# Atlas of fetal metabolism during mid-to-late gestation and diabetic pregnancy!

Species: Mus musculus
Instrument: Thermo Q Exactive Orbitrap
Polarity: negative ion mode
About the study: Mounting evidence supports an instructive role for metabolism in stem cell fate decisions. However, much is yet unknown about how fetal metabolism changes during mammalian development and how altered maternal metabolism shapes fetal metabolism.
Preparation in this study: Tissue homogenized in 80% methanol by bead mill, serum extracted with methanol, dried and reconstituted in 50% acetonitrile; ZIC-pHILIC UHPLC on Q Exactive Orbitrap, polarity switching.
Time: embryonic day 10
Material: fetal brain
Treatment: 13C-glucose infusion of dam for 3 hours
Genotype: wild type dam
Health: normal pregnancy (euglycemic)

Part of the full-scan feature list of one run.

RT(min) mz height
5.72 140.9768 2.3e4
5.72 250.1442 1.3e4
5.72 421.1675 1.3e4
5.78 376.1176 1.9e5
5.78 233.0772 1.9e5
5.78 182.9366 1.1e5
5.78 129.0025 5.2e4
5.78 390.9805 5.1e4
5.78 174.9766 4.3e4
5.78 184.9322 3.8e4
5.78 364.0831 3.5e4
5.78 116.0848 3.3e4
5.78 94.9690 3.2e4
5.78 166.0297 2.8e4
5.78 387.0802 2.7e4
5.78 365.1211 2.2e4
5.78 152.5334 2.0e4
5.78 355.0972 1.2e4
5.78 158.0810 1.2e4
5.83 165.0756 1.3e5
5.83 143.0449 8.2e4
5.83 114.0407 4.6e4
5.83 215.0553 4.3e4
5.83 296.0730 3.9e4
5.83 188.9382 2.9e4
5.83 194.9392 2.6e4
5.83 632.1719 2.3e4
5.83 272.0182 2.3e4
5.83 470.0075 2.3e4
5.83 290.0286 1.9e4
5.83 215.0465 1.9e4
5.83 166.0604 1.8e4
5.83 480.1396 1.8e4
5.83 398.0994 1.5e4
5.83 303.0989 1.4e4
5.83 155.0104 1.4e4
5.83 221.0593 1.4e4
5.83 204.9122 1.3e4
5.83 127.0135 1.1e4
5.88 168.0767 1.6e5
5.88 326.9604 7.2e4
5.88 191.0484 6.8e4
5.88 192.0868 5.1e4
5.88 151.0248 5.0e4
5.88 298.9128 4.4e4
5.88 238.0300 3.5e4
5.88 134.9717 3.5e4
5.88 185.0559 3.0e4
5.88 251.1007 2.7e4
5.88 217.0710 2.2e4
5.88 325.1432 2.2e4
5.88 138.9401 1.6e4
5.88 115.0515 1.4e4
5.88 259.9201 1.3e4
5.94 182.9906 1.0e5
5.94 187.1076 8.5e4
5.94 183.0272 7.5e4
5.94 336.8977 6.2e4
5.94 171.0764 5.2e4
5.94 784.1484 4.4e4
5.94 140.9850 4.4e4
5.94 154.0472 3.8e4
5.94 182.9297 3.7e4
5.94 184.9885 3.4e4
5.94 94.9892 3.2e4
5.94 342.0417 3.0e4
5.94 172.0454 2.8e4
5.94 175.0716 2.6e4
5.94 210.0429 2.4e4
5.94 188.0233 2.1e4
5.94 131.0700 1.7e4
5.94 113.0594 1.5e4
5.94 253.9955 1.5e4
5.94 225.0544 1.4e4
5.94 210.9308 1.3e4
5.94 386.1810 1.3e4
5.94 233.9236 1.3e4
5.99 149.0442 2.4e5
5.99 105.0179 1.4e5
5.99 179.0339 1.1e5
5.99 154.9460 8.8e4
5.99 288.0208 8.7e4
5.99 235.9529 7.0e4
5.99 173.9564 6.2e4
5.99 114.0421 5.8e4
5.99 114.0223 5.7e4
5.99 174.9535 4.2e4
5.99 411.0889 3.5e4
5.99 420.1436 3.1e4
5.99 317.1111 3.1e4
5.99 114.0581 2.3e4
5.99 339.0930 2.1e4
5.99 114.0381 2.0e4
5.99 117.0658 2.0e4
5.99 215.1028 1.8e4
5.99 114.0601 1.7e4
5.99 335.9015 1.7e4
5.99 127.9976 1.7e4
5.99 182.9799 1.6e4
5.99 310.9014 1.5e4
5.99 164.0341 1.3e4
5.99 429.1503 1.2e4
5.99 227.1029 1.2e4
5.99 136.9901 1.2e4
6.04 151.0599 2.6e5
6.04 391.1537 2.6e5
6.04 383.1217 2.4e5
6.04 132.0289 1.2e5
6.04 128.0088 1.0e5
6.04 212.0224 7.5e4
6.04 242.0403 7.3e4
6.04 114.0694 5.2e4
6.04 343.0626 5.0e4
6.04 413.1356 5.0e4
6.04 282.0838 4.9e4
6.04 215.0917 4.5e4
6.04 305.0108 3.9e4
6.04 405.1034 3.5e4
6.04 218.0298 3.3e4
6.04 218.0215 3.2e4
6.04 166.0214 3.0e4
6.04 432.0081 3.0e4
6.04 399.0959 2.7e4
6.04 372.0928 2.7e4
6.04 333.0117 2.4e4
6.04 180.0019 2.3e4
6.04 308.0122 2.3e4
6.04 283.0778 2.2e4
6.04 205.0817 2.2e4
6.04 114.9567 1.9e4
6.04 163.0388 1.7e4
6.04 244.1184 1.7e4
6.04 236.0234 1.6e4
6.04 255.0344 1.6e4
6.04 313.9304 1.5e4
6.04 258.0143 1.5e4
6.10 182.9555 7.5e4
6.10 182.9959 4.2e4
6.10 544.2264 2.7e4
6.10 276.0539 2.1e4
6.10 222.0432 1.8e4
6.10 354.0822 1.8e4
6.10 166.0168 1.7e4
6.10 152.0200 1.4e4
6.10 112.0390 1.3e4
6.10 129.0373 1.2e4
6.15 270.0649 2.6e5
6.15 131.0448 9.5e4
6.15 88.0390 8.9e4
6.15 116.9271 7.8e4
6.15 115.0022 7.5e4
6.15 363.1530 6.9e4
6.15 552.2585 2.5e4
6.15 135.0222 2.5e4
6.15 162.0395 2.3e4
6.15 295.0835 2.3e4
6.15 154.0133 2.0e4
6.15 141.0656 1.8e4
6.15 170.0811 1.8e4
6.15 154.0245 1.6e4
6.15 140.0009 1.6e4
6.20 341.1709 2.3e5
6.20 252.1083 1.5e5
6.20 348.0863 1.4e5
6.20 229.0473 9.3e4
6.20 277.0858 8.0e4
6.20 182.8956 8.0e4
6.20 339.1915 6.5e4
6.20 118.0495 5.2e4
6.20 120.0652 4.7e4
6.20 159.0762 4.6e4
6.20 137.9853 3.5e4
6.20 145.0605 3.4e4
6.20 160.0234 3.4e4
6.20 502.2756 3.3e4
6.20 94.9695 3.1e4
6.20 336.0596 3.1e4
6.20 204.0869 2.8e4
6.20 155.0197 2.7e4
6.20 361.1736 2.6e4
6.20 326.0615 2.1e4
6.20 201.0868 2.0e4
6.20 304.0798 2.0e4
6.20 167.0119 2.0e4
6.20 233.1022 1.6e4
6.20 112.9866 1.2e4
6.20 169.0494 1.1e4
6.25 220.1181 2.7e5
6.25 158.1174 1.7e5
6.25 417.1507 1.3e5
6.25 73.0281 1.0e5
6.25 160.0966 5.6e4
6.25 157.0131 4.3e4
6.25 199.1078 4.3e4
6.25 83.0125 4.1e4
6.25 225.0371 4.1e4
6.25 178.1076 3.4e4
6.25 290.0683 3.2e4
6.25 381.2232 2.9e4
6.25 97.0257 1.8e4
